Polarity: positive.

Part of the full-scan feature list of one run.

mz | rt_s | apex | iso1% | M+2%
461.747 | 1079 | 1.0e1 | - | -
310.842 | 1080 | 5.3e1 | - | -
210.921 | 1080 | 5.3e1 | - | -
171.994 | 1080 | 5.3e1 | - | -
249.390 | 1080 | 2.5e1 | - | -
211.924 | 1080 | 1.4e1 | - | -
528.697 | 1080 | 1.3e1 | - | -
131.971 | 1080 | 2.5e1 | - | -
133.969 | 1080 | 2.3e1 | - | -
105.955 | 1080 | 1.8e1 | - | -
475.735 | 1081 | 1.5e1 | - | -
322.346 | 1081 | 1.1e1 | - | -
385.817 | 1081 | 6.7e1 | - | -
110.518 | 1081 | 3.1e1 | - | -
156.963 | 1082 | 3.3e1 | - | -
426.844 | 1082 | 2.5e1 | - | -
562.658 | 1082 | 1.6e1 | - | -
581.674 | 1082 | 1.3e1 | - | -
174.451 | 1082 | 1.1e1 | - | -
134.474 | 1082 | 1.5e1 | - | -
328.865 | 1082 | 1.2e1 | - | -
145.931 | 1083 | 4.0e1 | - | -
117.935 | 1083 | 2.5e1 | - | -
276.887 | 1083 | 1.6e1 | - | -
554.678 | 1083 | 1.0e1 | - | -
173.945 | 1083 | 1.0e1 | - | -
165.445 | 1083 | 5.0e1 | - | -
408.777 | 1083 | 2.9e1 | - | -
304.879 | 1083 | 2.9e1 | - | -
131.966 | 1083 | 2.7e1 | - | -
155.982 | 1083 | 1.7e1 | - | -
195.917 | 1083 | 1.7e1 | - | -
108.960 | 1083 | 1.2e1 | - | -
563.654 | 1083 | 1.1e1 | - | -
125.469 | 1084 | 2.3e1 | - | -
539.699 | 1084 | 1.2e1 | - | -
293.843 | 1084 | 6.1e1 | - | -
338.841 | 1084 | 4.9e1 | - | -
259.877 | 1084 | 2.7e1 | - | -
260.866 | 1084 | 2.1e1 | - | -
475.764 | 1084 | 1.5e1 | - | -
129.951 | 1084 | 1.4e1 | - | -
117.955 | 1085 | 1.4e1 | - | -
572.683 | 1085 | 1.4e1 | - | -
165.447 | 1085 | 3.6e1 | - | -
223.908 | 1085 | 2.1e1 | - | -
126.962 | 1085 | 1.8e1 | - | -
507.706 | 1085 | 1.3e1 | - | -
156.971 | 1086 | 3.0e1 | - | -
503.747 | 1086 | 1.6e1 | - | -
414.735 | 1087 | 5.7e1 | - | -
140.956 | 1087 | 2.0e1 | - | -
144.931 | 1087 | 2.0e1 | - | -
103.957 | 1087 | 1.6e1 | - | -
184.979 | 1087 | 2.1e1 | - | -
133.974 | 1087 | 1.8e1 | - | -
185.962 | 1087 | 1.8e1 | - | -
111.518 | 1087 | 1.3e1 | - | -
310.850 | 1088 | 4.3e1 | - | -
256.881 | 1088 | 2.2e1 | - | -
153.937 | 1088 | 1.4e1 | - | -
143.959 | 1089 | 5.1e1 | - | -
169.971 | 1089 | 1.4e1 | - | -
445.736 | 1089 | 1.2e1 | - | -
143.958 | 1089 | 4.7e1 | - | -
100.507 | 1089 | 2.1e1 | - | -
176.968 | 1089 | 1.2e1 | - | -
117.931 | 1090 | 2.2e1 | - | -
318.792 | 1090 | 1.4e1 | - | -
293.844 | 1090 | 4.8e1 | - | -
147.962 | 1090 | 2.2e1 | - | -
410.771 | 1091 | 2.3e1 | - | -
142.959 | 1091 | 6.0e1 | - | -
140.958 | 1092 | 1.9e1 | - | -
159.966 | 1094 | 5.6e1 | - | -
234.939 | 1094 | 4.1e1 | - | -
304.874 | 1094 | 2.1e1 | - | -
415.748 | 1095 | 1.6e1 | - | -
118.939 | 1095 | 1.2e1 | - | -
338.840 | 1096 | 3.9e1 | - | -
117.937 | 1096 | 2.7e1 | - | -
149.948 | 1096 | 1.9e1 | - | -
144.982 | 1096 | 1.1e1 | - | -
114.963 | 1096 | 4.7e1 | - | -
111.968 | 1096 | 3.2e1 | - | -
410.763 | 1098 | 1.3e1 | - | -
414.745 | 1099 | 2.5e1 | - | -
241.885 | 1099 | 1.7e1 | - | -
145.927 | 1099 | 3.2e1 | - | -
408.786 | 1100 | 2.2e1 | - | -
236.946 | 1100 | 1.2e1 | - | -
385.828 | 1101 | 1.3e1 | - | -
193.919 | 1102 | 5.1e1 | - | -
117.934 | 1102 | 2.1e1 | - | -
149.956 | 1102 | 1.6e1 | - | -
140.956 | 1102 | 1.4e1 | - | -
114.965 | 1102 | 3.4e1 | - | -
310.848 | 1102 | 2.5e1 | - | -
111.020 | 1102 | 1.6e1 | - | -
100.508 | 1102 | 1.6e1 | - | -
146.941 | 1102 | 1.5e1 | - | -
363.789 | 1102 | 1.0e1 | - | -
193.922 | 1103 | 4.6e1 | - | -
334.869 | 1103 | 1.2e1 | - | -
110.015 | 1103 | 1.1e1 | - | -
100.930 | 1104 | 1.3e1 | - | -
275.891 | 1104 | 1.8e1 | - | -
149.946 | 1104 | 1.6e1 | - | -
107.953 | 1105 | 1.3e1 | - | -
146.935 | 1106 | 1.6e1 | - | -
118.939 | 1106 | 3.1e1 | - | -
363.781 | 1106 | 1.9e1 | - | -
234.947 | 1107 | 2.4e1 | - | -
115.962 | 1107 | 2.2e1 | - | -
118.942 | 1109 | 3.5e1 | - | -
156.966 | 1109 | 1.1e1 | - | -
338.833 | 1109 | 2.7e1 | - | -
263.862 | 1110 | 2.0e1 | - | -
408.781 | 1111 | 1.6e1 | - | -
193.922 | 1111 | 3.5e1 | - | -
131.929 | 1111 | 1.2e1 | - | -
139.965 | 1112 | 3.8e1 | - | -
159.964 | 1112 | 2.6e1 | - | -
234.940 | 1112 | 1.7e1 | - | -
143.957 | 1113 | 3.3e1 | - | -
246.860 | 1113 | 2.6e1 | - | -
303.879 | 1113 | 1.4e1 | - | -
128.950 | 1113 | 5.4e1 | - | -
135.943 | 1113 | 1.9e1 | - | -
142.962 | 1115 | 4.0e1 | - | -
114.961 | 1115 | 1.9e1 | - | -
117.936 | 1116 | 4.2e1 | - | -
241.883 | 1116 | 1.8e1 | - | -
304.886 | 1116 | 1.4e1 | - | -
163.941 | 1117 | 1.2e1 | - | -
149.948 | 1117 | 1.0e1 | - | -
145.927 | 1118 | 4.0e1 | - | -
159.968 | 1118 | 2.7e1 | - | -
146.936 | 1118 | 2.3e1 | - | -
263.860 | 1118 | 1.8e1 | - | -
111.970 | 1118 | 1.5e1 | - | -
235.863 | 1119 | 1.1e1 | - | -
414.740 | 1119 | 1.7e1 | - | -
112.958 | 1120 | 1.1e1 | - | -
108.958 | 1120 | 1.0e1 | - | -
186.959 | 1121 | 4.1e1 | - | -
142.962 | 1121 | 2.9e1 | - | -
193.918 | 1122 | 2.4e1 | - | -
118.941 | 1122 | 4.7e1 | - | -
145.930 | 1122 | 3.8e1 | - | -
114.967 | 1122 | 1.5e1 | - | -
146.931 | 1123 | 1.8e1 | - | -
143.957 | 1125 | 4.0e1 | - | -
100.931 | 1125 | 1.4e1 | - | -
263.858 | 1126 | 1.6e1 | - | -
111.967 | 1126 | 1.2e1 | - | -
163.939 | 1127 | 1.4e1 | - | -
118.943 | 1127 | 4.6e1 | - | -
159.963 | 1127 | 2.1e1 | - | -
135.943 | 1128 | 3.2e1 | - | -
258.884 | 1129 | 3.0e1 | - | -
263.865 | 1129 | 1.8e1 | - | -
338.837 | 1130 | 1.3e1 | - | -
241.886 | 1131 | 1.7e1 | - | -
145.934 | 1132 | 4.6e1 | - | -
117.937 | 1133 | 3.8e1 | - | -
142.955 | 1133 | 2.2e1 | - | -
107.952 | 1134 | 1.7e1 | - | -
263.861 | 1134 | 1.6e1 | - | -
142.959 | 1135 | 2.7e1 | - | -
193.918 | 1138 | 1.5e1 | - | -
263.860 | 1139 | 1.2e1 | - | -
408.779 | 1140 | 1.3e1 | - | -
135.945 | 1141 | 3.7e1 | - | -
149.948 | 1141 | 1.2e1 | - | -
118.940 | 1142 | 3.5e1 | - | -
143.957 | 1142 | 3.5e1 | - | -
145.929 | 1142 | 5.1e1 | - | -
128.950 | 1144 | 5.1e1 | - | -
195.911 | 1145 | 1.1e1 | - | -
258.882 | 1146 | 2.1e1 | - | -
118.942 | 1148 | 3.8e1 | - | -
130.966 | 1149 | 3.5e1 | - | -
112.957 | 1150 | 1.1e1 | - | -
143.958 | 1152 | 2.9e1 | - | -
186.956 | 1153 | 3.1e1 | - | -
117.932 | 1153 | 3.6e1 | - | -
107.951 | 1154 | 1.7e1 | - | -
142.958 | 1154 | 1.6e1 | - | -
139.958 | 1159 | 1.2e1 | - | -
117.934 | 1159 | 4.2e1 | - | -
135.943 | 1161 | 3.0e1 | - | -
118.941 | 1162 | 2.9e1 | - | -
130.964 | 1163 | 3.7e1 | - | -
186.953 | 1163 | 3.3e1 | - | -
145.933 | 1164 | 5.0e1 | - | -
139.962 | 1164 | 1.6e1 | - | -
163.936 | 1164 | 1.4e1 | - | -
186.958 | 1167 | 3.7e1 | - | -
